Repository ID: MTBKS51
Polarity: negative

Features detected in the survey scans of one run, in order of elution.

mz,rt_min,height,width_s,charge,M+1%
637.145,12.97,7.1e0,5,-,-
264.161,12.97,6.1e0,3,-,-
429.818,12.97,5.1e0,5,-,-
153.863,12.97,5.1e0,5,-,-
172.832,12.98,1.5e1,7,-,-
141.875,12.98,6.1e0,5,-,-
164.838,12.98,5.1e0,4,-,-
197.863,13.00,6.1e0,3,-,-
206.975,13.01,7.1e0,6,-,-
420.786,13.01,6.1e0,3,-,-
216.852,13.01,1.7e1,6,-,-
118.930,13.01,1.4e1,4,-,-
176.864,13.01,6.4e0,6,-,-
134.896,13.02,4.5e1,16,-,-
200.856,13.02,1.8e1,9,-,-
127.869,13.02,1.3e1,6,-,-
325.177,13.02,1.1e1,4,-,-
114.934,13.03,2.4e1,9,-,-
134.991,13.04,5.6e0,3,-,-
405.270,13.05,2.8e1,5,-,-
102.950,13.05,2.5e1,8,-,-
137.008,13.05,2.2e1,6,-,-
208.830,13.05,9.1e0,6,-,-
113.927,13.05,7.1e0,6,-,-
101.935,13.06,1.3e1,2,-,-
168.839,13.06,1.1e1,6,-,-
199.855,13.07,2.8e1,15,-,-
172.868,13.07,1.3e1,5,-,-
162.840,13.07,8.1e0,7,-,-
157.873,13.07,4.1e0,4,-,-
125.877,13.08,1.2e1,3,-,-
160.843,13.08,1.2e1,12,-,-
144.924,13.09,2.5e1,8,-,-
127.940,13.09,4.1e0,5,-,-
112.985,13.10,1.2e1,12,-,-
206.818,13.10,6.1e0,9,-,-
406.260,13.10,6.1e0,4,-,-
475.806,13.11,4.1e0,4,-,-
405.266,13.12,2.4e1,3,-,-
136.891,13.12,1.5e1,6,-,-
172.861,13.12,1.3e1,3,-,-
101.923,13.12,8.5e0,3,-,-
217.864,13.12,9.4e0,3,-,-
174.831,13.13,7.5e0,3,-,-
159.870,13.13,7.1e0,4,-,-
103.920,13.13,5.4e0,4,-,-
153.871,13.13,4.1e0,5,-,-
137.008,13.14,1.9e1,4,-,-
180.868,13.14,8.1e0,3,-,-
344.860,13.14,6.1e0,4,-,-
272.793,13.15,1.9e1,7,-,-
429.788,13.15,7.1e0,4,-,-
134.895,13.16,3.7e1,5,-,-
168.842,13.16,1.2e1,6,-,-
189.855,13.16,6.2e0,6,-,-
146.936,13.17,1.2e1,4,-,-
188.852,13.17,7.1e0,4,-,-
126.933,13.18,8.1e0,5,-,-
167.860,13.19,8.1e0,5,-,-
263.166,13.20,2.1e1,5,-,-
172.868,13.20,2.1e1,2,-,-
216.860,13.22,1.5e1,7,-,-
103.922,13.22,7.1e0,6,-,-
129.933,13.22,6.1e0,4,-,-
125.930,13.23,2.4e1,10,-,-
136.895,13.23,1.8e1,5,-,-
127.869,13.23,1.0e1,5,-,-
187.849,13.23,1.0e1,7,-,-
153.871,13.23,7.1e0,5,-,-
144.923,13.23,2.1e1,4,-,-
128.929,13.23,1.3e1,5,-,-
206.974,13.23,8.1e0,6,-,-
476.194,13.23,8.1e0,5,-,-
155.872,13.23,6.1e0,6,-,-
157.864,13.23,4.1e0,4,-,-
142.946,13.24,5.1e0,4,-,-
114.936,13.25,2.3e1,10,-,-
263.170,13.25,1.8e1,5,-,-
125.876,13.25,1.2e1,6,-,-
293.182,13.25,9.1e0,8,-,-
217.859,13.25,6.4e0,7,-,-
498.741,13.25,4.1e0,5,-,-
691.523,13.26,7.1e0,4,-,-
397.240,13.26,5.1e0,5,-,-
173.871,13.27,1.2e1,8,-,-
112.984,13.27,1.2e1,4,-,-
171.874,13.27,6.4e0,6,-,-
118.930,13.28,1.6e1,6,-,-
172.829,13.28,1.2e1,5,-,-
577.615,13.28,4.1e0,4,-,-
137.009,13.28,2.4e1,12,-,-
145.928,13.28,8.1e0,4,-,-
425.254,13.29,5.9e0,3,-,-
316.879,13.29,5.1e0,8,-,-
119.913,13.29,5.1e0,4,-,-
162.989,13.31,7.1e0,3,-,-
397.253,13.31,3.0e0,3,-,-
496.736,13.32,7.1e0,8,-,-
134.987,13.32,5.1e0,5,-,-
144.925,13.34,1.8e1,3,-,-
159.875,13.34,8.1e0,4,-,-
178.982,13.35,6.8e0,4,-,-
118.928,13.36,1.3e1,9,-,-
184.861,13.36,8.1e0,7,-,-
118.898,13.36,7.1e0,6,-,-
210.819,13.37,8.1e0,4,-,-
407.263,13.37,4.1e0,4,-,-
309.175,13.38,2.2e1,6,-,-
112.988,13.38,1.0e1,3,-,-
300.886,13.39,8.1e0,4,-,-
153.868,13.39,8.1e0,3,-,-
206.838,13.39,5.1e0,3,-,-
174.865,13.39,2.0e1,3,-,-
190.866,13.39,6.1e0,4,-,-
475.838,13.39,5.1e0,4,-,-
172.861,13.40,1.6e1,3,-,-
200.857,13.41,2.2e1,6,-,-
216.852,13.41,1.4e1,5,-,-
136.896,13.43,2.0e1,5,-,-
146.937,13.43,1.3e1,7,-,-
129.937,13.43,7.1e0,6,-,-
272.783,13.44,2.0e1,4,-,-
195.808,13.44,6.1e0,5,-,-
134.989,13.44,4.1e0,4,-,-
127.933,13.45,4.1e0,5,-,-
114.935,13.45,1.9e1,9,-,-
368.964,13.45,4.1e0,3,-,-
230.878,13.46,4.1e0,3,-,-
125.928,13.48,2.9e1,14,-,-
101.935,13.48,2.0e1,10,-,-
335.773,13.48,5.1e0,3,-,-
405.270,13.50,2.9e1,7,-,-
137.010,13.50,2.1e1,7,-,-
272.796,13.50,1.6e1,6,-,-
125.876,13.50,1.6e1,3,-,-
518.955,13.50,5.1e0,3,-,-
102.949,13.50,2.1e1,9,-,-
118.904,13.50,1.3e1,5,-,-
197.815,13.50,7.1e0,3,-,-
162.983,13.50,5.0e0,3,-,-
300.875,13.51,1.0e1,3,-,-
118.929,13.52,1.6e1,5,-,-
270.869,13.52,8.1e0,3,-,-
187.854,13.52,6.1e0,4,-,-
183.018,13.54,8.1e0,5,-,-
623.639,13.55,4.1e0,4,-,-
180.865,13.56,1.0e1,4,-,-
160.850,13.56,7.1e0,5,-,-
159.869,13.56,6.1e0,5,-,-
206.829,13.56,1.0e1,4,-,-
200.857,13.57,2.3e1,7,-,-
217.873,13.57,1.1e1,5,-,-
169.885,13.57,7.1e0,8,-,-
123.902,13.57,5.1e0,4,-,-
199.851,13.59,3.5e1,12,-,-
207.834,13.59,7.1e0,6,-,-
132.861,13.59,4.1e0,3,-,-
311.172,13.60,1.9e1,3,-,-
153.869,13.60,7.1e0,3,-,-
180.862,13.60,6.1e0,3,-,-
126.934,13.60,5.1e0,3,-,-
136.891,13.61,2.4e1,13,-,-
101.932,13.61,1.8e1,5,-,-
127.873,13.61,1.1e1,5,-,-
713.191,13.61,7.1e0,4,-,-
125.871,13.61,1.1e1,5,-,-
206.970,13.61,6.1e0,4,-,-
142.942,13.61,5.1e0,6,-,-
216.857,13.63,1.9e1,11,-,-
168.843,13.64,1.4e1,4,-,-
691.525,13.64,1.1e1,6,-,-
637.167,13.64,7.1e0,2,-,-
405.268,13.65,3.2e1,6,-,-
172.867,13.65,2.0e1,7,-,-
353.205,13.65,1.9e1,2,-,-
272.790,13.65,1.8e1,4,-,-
182.855,13.65,6.1e0,4,-,-
103.920,13.65,5.1e0,8,-,-
144.922,13.66,2.3e1,14,-,-
135.895,13.66,8.2e0,7,-,-
486.291,13.67,1.8e1,8,-,-
325.184,13.67,1.5e1,4,-,-
311.168,13.67,1.4e1,10,-,-
126.926,13.67,5.1e0,3,-,-
101.927,13.67,1.4e1,5,-,-
113.923,13.67,1.0e1,3,-,-
137.011,13.69,2.4e1,6,-,-
125.932,13.70,3.3e1,8,-,-
401.823,13.70,5.1e0,4,-,-
197.857,13.71,8.9e0,3,-,-
217.865,13.71,5.6e0,5,-,-
216.852,13.72,1.3e1,4,-,-
178.864,13.72,1.0e1,6,-,-
172.833,13.72,1.6e1,9,-,-
104.935,13.72,6.1e0,3,-,-
102.946,13.73,2.7e1,10,-,-
118.927,13.73,1.2e1,7,-,-
288.782,13.74,5.1e0,5,-,-
117.927,13.75,4.4e1,18,-,-
170.837,13.75,1.7e1,8,-,-
